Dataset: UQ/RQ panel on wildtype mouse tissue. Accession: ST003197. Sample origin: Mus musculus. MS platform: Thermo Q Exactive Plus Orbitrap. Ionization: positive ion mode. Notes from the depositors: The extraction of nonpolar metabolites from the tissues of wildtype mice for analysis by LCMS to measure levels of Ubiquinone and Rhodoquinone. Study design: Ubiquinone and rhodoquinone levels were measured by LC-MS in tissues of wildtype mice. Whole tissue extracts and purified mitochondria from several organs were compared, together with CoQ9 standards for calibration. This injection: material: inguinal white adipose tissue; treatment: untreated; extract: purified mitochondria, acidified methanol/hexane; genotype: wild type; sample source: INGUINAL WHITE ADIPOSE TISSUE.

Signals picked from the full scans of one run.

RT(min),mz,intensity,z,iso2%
0.02,836.5,4.3e4,-,-
0.02,761.6,2.8e4,-,-
0.04,620.4,1.9e4,-,-
0.05,663.5,8.0e4,-,-
0.05,815.7,1.8e4,-,-
0.05,761.6,2.9e4,-,-
0.06,605.5,2.0e4,-,-
0.06,760.6,6.5e4,-,-
0.06,815.7,1.9e4,-,-
0.07,663.5,9.1e4,-,-
0.07,928.8,2.4e4,-,-
0.08,815.7,2.1e4,-,-
0.08,815.7,1.9e4,-,-
0.09,760.6,6.1e4,-,-
0.09,605.5,1.9e4,-,-
0.10,928.8,2.8e4,-,-
0.10,833.6,1.9e4,-,-
0.11,761.6,2.8e4,-,-
0.11,815.7,1.9e4,-,-
0.12,928.8,2.4e4,-,-
0.12,605.5,2.0e4,1,-
0.13,833.6,2.0e4,-,-
0.13,687.2,1.5e4,-,-
0.13,605.5,1.8e4,-,-
0.14,833.6,2.0e4,-,-
0.14,836.5,3.9e4,-,-
0.15,815.7,1.9e4,-,-
0.15,605.5,2.1e4,1,-
0.15,663.5,9.1e4,-,-
0.15,620.4,2.0e4,-,-
0.16,928.8,3.0e4,-,-
0.16,833.6,1.9e4,-,-
0.16,783.6,9.6e4,-,-
0.16,665.5,1.8e4,-,-
0.17,815.7,1.9e4,-,-
0.17,664.5,5.8e4,-,-
0.17,760.6,6.5e4,-,-
0.18,605.5,2.0e4,-,-
0.18,928.8,2.5e4,1,-
0.18,612.2,1.8e4,-,-
0.19,761.6,2.8e4,-,-
0.19,815.7,1.6e4,-,-
0.21,815.7,1.9e4,-,-
0.21,663.5,8.8e4,-,-
0.21,760.6,6.2e4,-,-
0.21,928.8,2.5e4,1,-
0.22,605.5,2.0e4,-,-
0.22,664.5,5.8e4,-,-
0.23,605.5,1.9e4,-,-
0.24,833.6,2.0e4,-,-
0.24,761.6,3.1e4,-,-
0.25,815.7,1.9e4,-,-
0.25,783.6,9.9e4,-,-
0.26,760.6,6.5e4,-,-
0.26,928.8,3.0e4,-,-
0.27,680.5,2.5e4,-,-
0.27,815.7,1.7e4,-,-
0.27,663.5,9.3e4,-,-
0.27,610.2,3.2e4,-,-
0.27,605.5,1.9e4,1,-
0.27,783.6,1.1e5,-,-
0.28,605.5,1.7e4,-,-
0.28,928.8,2.4e4,-,-
0.29,815.7,2.1e4,-,-
0.30,664.5,5.8e4,-,-
0.31,928.8,2.8e4,-,-
0.31,605.5,1.9e4,-,-
0.31,760.6,6.3e4,-,-
0.31,663.5,8.1e4,-,-
0.33,815.7,1.7e4,-,-
0.33,928.8,2.6e4,-,-
0.34,663.5,8.3e4,-,-
0.34,627.5,2.4e4,-,-
0.34,928.8,2.6e4,-,-
0.35,815.7,2.1e4,-,-
0.35,605.5,2.0e4,-,-
0.35,620.4,2.3e4,-,-
0.35,815.7,2.3e4,-,-
0.35,611.2,1.9e4,-,-
0.36,928.8,2.7e4,-,-
0.37,681.7,1.7e4,-,-
0.38,645.1,1.8e4,-,-
0.38,815.7,1.7e4,-,-
0.38,689.1,1.6e4,-,-
0.38,605.6,1.6e4,-,-
0.38,637.6,2.3e4,1,-
0.38,674.4,2.0e4,-,-
0.38,667.2,1.9e4,-,-
0.38,652.4,2.6e4,1,-
0.38,928.8,2.3e4,-,-
0.38,644.9,2.0e4,1,-
0.38,615.7,1.9e4,-,-
0.38,652.6,1.8e4,1,-
0.38,682.4,1.8e4,-,-
0.38,711.1,1.6e4,-,-
0.38,637.7,2.4e4,-,-
0.38,761.6,2.3e4,-,-
0.38,674.3,2.0e4,1,-
0.38,659.8,1.9e4,-,-
0.38,652.3,1.9e4,1,-
0.38,637.9,1.7e4,-,-
0.38,667.1,1.6e4,-,-
0.39,691.2,2.1e4,-,-
0.39,605.6,2.0e4,-,-
0.39,630.4,1.8e4,1,-
0.39,623.1,1.8e4,1,-
0.39,726.5,1.7e4,-,-
0.39,699.8,1.6e4,-,-
0.39,623.2,1.5e4,1,-
0.39,659.6,2.0e4,-,-
0.39,691.4,1.9e4,-,-
0.39,708.8,1.6e4,-,-
0.39,682.2,1.6e4,1,-
0.39,655.9,1.6e4,-,-
0.39,700.0,1.5e4,-,-
0.39,673.6,2.0e4,-,-
0.39,726.2,1.6e4,-,-
0.40,608.4,1.6e4,-,-
0.40,663.5,7.9e4,-,-
0.40,691.0,1.6e4,-,-
0.40,762.6,1.6e4,-,-
0.40,928.8,2.7e4,-,-
0.40,627.5,2.0e4,-,-
0.41,665.5,2.1e4,-,-
0.41,612.2,1.8e4,1,-
0.41,672.9,4.5e4,-,-
0.41,605.6,2.0e4,-,-
0.42,627.5,2.0e4,-,-
0.42,628.4,7.3e4,-,-
0.42,760.5,6.2e4,1,-
0.42,805.0,2.4e4,-,-
0.42,826.5,1.6e4,-,-
0.43,716.4,1.1e5,1,-
0.43,606.4,9.1e4,-,-
0.43,610.2,2.6e4,1,-
0.43,663.5,7.4e4,-,-
0.43,717.4,3.9e4,1,-
0.43,783.0,3.4e4,-,-
0.43,672.9,9.5e4,-,-
0.43,833.6,2.1e4,-,-
0.44,673.4,4.9e4,-,-
0.44,761.0,4.7e4,1,-
0.44,716.4,1.1e5,-,-
0.44,739.0,6.6e4,-,-
0.44,758.6,5.7e4,-,-
0.44,620.4,1.8e4,-,-
0.44,716.9,9.0e4,1,12
0.44,652.4,3.5e4,-,-
0.44,761.5,3.0e4,-,-
0.44,694.9,1.1e5,1,10
0.44,738.4,9.1e4,1,-
0.44,762.6,2.4e4,1,-
0.44,833.2,2.0e4,-,-
0.44,823.1,1.8e4,-,-
0.44,643.9,1.6e4,-,-
0.45,628.9,1.2e5,1,12
0.45,606.9,1.1e5,1,10
0.45,723.2,4.8e4,-,-
0.45,836.5,4.6e4,-,-
0.45,769.2,4.1e4,1,-
0.45,709.2,2.9e4,1,-
0.45,767.2,2.1e4,-,-
0.45,687.4,1.9e4,-,-
0.45,672.9,1.1e5,1,12
0.45,663.5,8.1e4,-,-
0.45,765.2,4.9e4,-,-
0.45,833.6,2.6e4,-,-
0.45,634.5,2.6e4,-,-
0.45,732.6,5.9e4,-,-
0.45,651.4,5.3e4,-,-
0.45,717.4,4.3e4,1,25
0.45,665.4,3.0e4,-,-
0.45,901.7,2.0e4,-,-
0.45,739.2,5.2e4,1,-
0.45,928.8,5.1e4,-,-
0.45,627.5,2.7e4,-,-
0.45,804.6,2.6e4,-,-
0.45,643.4,2.6e4,-,-
0.45,761.2,2.5e4,-,-
0.45,735.6,1.9e4,-,-
0.46,758.6,6.3e4,-,-
0.46,815.7,2.9e4,-,-
0.46,605.6,2.5e4,-,-
0.46,608.4,5.1e4,-,-
0.46,678.5,2.1e4,-,-
0.46,744.6,1.6e4,-,-
0.46,928.8,5.6e4,-,-
0.46,673.5,3.8e4,1,-
0.46,708.5,3.4e4,-,-
0.46,627.5,2.9e4,-,-
0.46,740.5,2.2e4,-,-
0.47,672.9,9.2e4,-,-
0.47,732.6,6.3e4,-,-
0.47,761.6,4.7e4,1,22
0.47,629.4,3.5e4,1,-
0.47,605.5,3.2e4,1,-
0.47,731.2,2.5e4,-,-
0.47,828.5,1.1e5,1,25
0.47,758.6,7.9e4,-,-
0.47,664.5,6.3e4,1,-
0.47,834.6,6.2e4,1,-
0.47,603.5,1.7e4,-,-
0.47,707.2,1.0e5,1,16
0.47,606.9,9.2e4,-,-
0.47,734.6,6.5e4,1,9
0.47,804.6,4.3e4,1,-
0.47,714.2,3.0e4,-,-
0.47,605.6,2.8e4,-,-
0.47,756.6,2.8e4,-,-
0.47,720.6,2.1e4,1,-
0.47,600.5,2.0e4,1,-
0.47,817.5,1.9e4,-,-
0.47,731.6,1.7e4,-,-
0.47,616.5,1.6e4,1,-
0.47,614.5,1.5e4,-,-
0.48,732.6,8.6e4,1,-
0.48,928.8,8.1e4,1,20
0.48,738.4,7.2e4,-,-
0.48,836.5,6.0e4,-,-
0.48,788.6,5.0e4,1,-
0.48,812.5,4.9e4,1,28
0.48,629.4,4.8e4,-,-
0.48,872.7,3.9e4,1,-
0.48,620.4,3.9e4,-,-
0.48,954.8,3.5e4,1,27
0.48,722.5,3.3e4,1,-
0.48,634.5,3.2e4,1,-
0.48,678.5,2.9e4,1,-
0.48,706.5,2.8e4,-,-
0.48,767.6,2.8e4,-,-
0.48,813.5,2.6e4,1,-
0.48,768.6,2.5e4,1,27
0.48,846.6,2.3e4,-,-
0.48,816.7,2.0e4,-,-
0.48,794.6,2.0e4,-,-
0.48,672.5,2.0e4,-,-
0.48,644.5,2.0e4,1,-
0.48,818.6,1.9e4,1,-
0.48,681.5,1.8e4,1,-
0.48,747.6,1.7e4,1,-
0.48,665.9,1.6e4,-,-
0.48,686.5,1.6e4,-,-
0.48,642.4,1.5e4,1,-
0.48,886.5,1.5e4,1,-
0.48,688.5,1.5e4,1,-
0.48,828.6,1.2e5,1,24
0.48,834.6,6.5e4,1,-
0.48,703.3,5.2e4,1,-
0.48,900.7,5.1e4,1,-
0.48,762.6,3.6e4,-,-
0.48,621.4,2.9e4,1,26
0.48,733.2,2.4e4,-,-
0.48,744.6,2.2e4,-,-
0.48,926.8,2.2e4,-,-
0.48,730.6,2.0e4,-,-
0.48,827.3,1.8e4,-,-
0.48,687.4,1.7e4,-,-
0.48,642.5,1.7e4,1,-
0.48,870.7,1.5e4,1,-
0.48,736.4,9.1e4,1,-
0.48,740.5,6.0e4,1,-
0.48,780.4,4.9e4,1,-
0.48,833.6,4.5e4,-,-
0.48,749.5,2.3e4,1,-
0.48,824.5,2.3e4,1,-
0.48,886.8,2.1e4,1,-
0.48,793.6,2.0e4,-,-
0.48,752.5,1.9e4,1,-
0.48,621.9,1.7e4,-,-
0.48,936.3,1.5e4,-,-
0.48,609.4,7.8e4,1,7
0.48,673.4,4.4e4,-,-
0.48,627.5,2.8e4,-,-
0.48,680.5,2.5e4,-,-
0.48,600.5,2.0e4,-,-
0.48,644.5,1.9e4,-,-
0.48,702.5,1.8e4,1,-
0.48,709.5,1.7e4,-,-
0.49,663.5,7.0e4,-,-
0.49,686.3,4.1e4,-,-
0.49,610.4,2.1e4,1,-
0.50,628.5,3.9e4,-,-
0.51,610.3,2.4e4,-,-
0.51,603.2,8.7e4,1,-
0.51,604.4,3.0e4,-,-
0.51,756.6,1.6e4,-,-
0.51,625.2,3.3e4,1,18
0.51,693.1,1.8e4,-,-
0.51,736.4,1.6e4,-,-
0.51,737.3,4.9e4,-,-
0.51,753.2,3.7e4,1,-
0.51,803.2,3.6e4,1,-
0.51,720.3,2.5e4,1,-
0.51,611.1,2.3e4,-,-
0.51,620.4,1.8e4,-,-
0.51,791.2,1.6e4,-,-
0.52,663.5,7.0e4,-,-
0.52,775.2,5.7e4,1,-
0.52,797.2,5.2e4,1,21
0.52,781.3,3.1e4,-,-
0.52,606.4,2.3e4,-,-
0.52,613.1,2.0e4,1,-
0.52,611.2,1.7e4,-,-
0.53,834.6,2.7e4,-,-
0.53,664.5,5.0e4,-,-
0.53,833.6,1.8e4,-,-
0.53,628.5,1.6e4,-,-
0.53,761.6,2.5e4,-,-
0.54,761.4,1.5e4,-,-
0.55,686.2,2.5e4,-,-
0.56,612.2,1.6e4,-,-
0.57,663.5,7.8e4,-,-
0.58,686.3,1.9e4,-,-
0.60,663.5,9.5e4,-,-
0.61,610.2,2.7e4,-,-
0.61,761.6,1.8e4,-,-
0.61,605.5,1.6e4,-,-
0.62,627.5,1.6e4,-,-
0.62,663.5,8.6e4,-,-
0.62,833.6,1.6e4,-,-
0.63,784.6,3.8e4,1,-
0.63,620.4,1.8e4,-,-
0.63,758.6,4.3e4,-,-
0.63,928.8,2.2e4,-,-
0.63,808.6,9.7e4,-,-
0.63,627.5,2.4e4,1,-
0.64,663.5,9.2e4,-,-
0.64,610.2,2.6e4,-,-
0.64,680.5,2.3e4,-,-
0.64,760.6,6.4e4,1,-
0.64,784.6,4.7e4,-,-
0.64,815.7,1.8e4,-,-
0.65,900.7,2.0e4,-,-
0.65,719.5,1.6e4,1,-
0.65,783.6,1.1e5,-,-
0.65,760.6,6.2e4,1,-
0.65,697.5,1.8e4,-,-
0.65,834.6,3.2e4,-,-
0.65,634.5,2.0e4,-,-
0.65,706.5,1.9e4,-,-
0.66,616.5,3.5e4,1,-
0.66,815.7,2.0e4,1,-
0.66,664.5,6.3e4,1,-
0.66,832.6,3.8e4,1,-
0.67,616.5,3.6e4,1,-
0.67,790.6,3.4e4,-,-
0.67,605.5,1.9e4,1,-
0.67,734.6,3.8e4,-,-
0.67,929.8,1.9e4,1,-
0.67,836.5,4.1e4,-,-
0.68,835.6,1.7e4,-,-
0.68,663.5,9.5e4,1,-
0.68,760.6,6.7e4,1,-
0.68,815.7,2.0e4,-,-
0.68,627.5,2.2e4,-,-
0.68,758.6,4.7e4,1,-
0.69,928.8,2.9e4,-,-
0.69,674.5,1.8e4,1,-
0.69,815.7,1.9e4,-,-
0.71,828.6,4.3e4,1,-
0.72,644.5,1.9e4,1,-
0.73,627.5,2.6e4,-,-
0.73,815.7,1.8e4,-,-
0.74,928.8,2.8e4,1,-
0.74,605.5,1.7e4,-,-
0.74,904.6,1.7e4,-,-
0.74,680.5,3.1e4,-,-
0.75,760.6,6.1e4,-,-
0.75,605.5,1.9e4,1,-
0.75,833.4,1.9e4,-,-
0.75,685.2,3.5e4,-,-
0.75,761.6,2.8e4,-,-
0.76,610.2,2.7e4,-,-
0.77,620.4,2.3e4,-,-
0.78,833.6,1.8e4,-,-
0.78,664.5,5.6e4,-,-
0.79,684.2,4.6e4,-,-
0.79,815.7,1.8e4,-,-
0.79,760.6,6.1e4,-,-
0.79,605.5,1.9e4,1,-
0.79,665.5,1.6e4,1,-
0.80,663.5,9.9e4,-,-
0.81,663.5,7.9e4,-,-
0.81,833.6,1.8e4,-,-
0.82,760.6,6.1e4,1,-
0.82,815.7,2.0e4,-,-
0.82,660.5,1.9e4,1,-
0.83,760.6,6.3e4,-,-
0.83,884.6,2.5e4,1,-
0.83,616.5,2.2e4,-,-
0.84,605.5,1.9e4,-,-
0.84,783.6,1.0e5,-,-
0.85,808.6,1.0e5,-,-
0.85,929.8,1.5e4,-,-
0.85,760.6,6.1e4,1,-
0.86,840.6,5.3e4,1,22
0.86,760.6,6.1e4,1,-
0.86,605.5,1.9e4,-,-
0.86,791.6,1.7e4,-,-
0.88,815.7,2.0e4,-,-
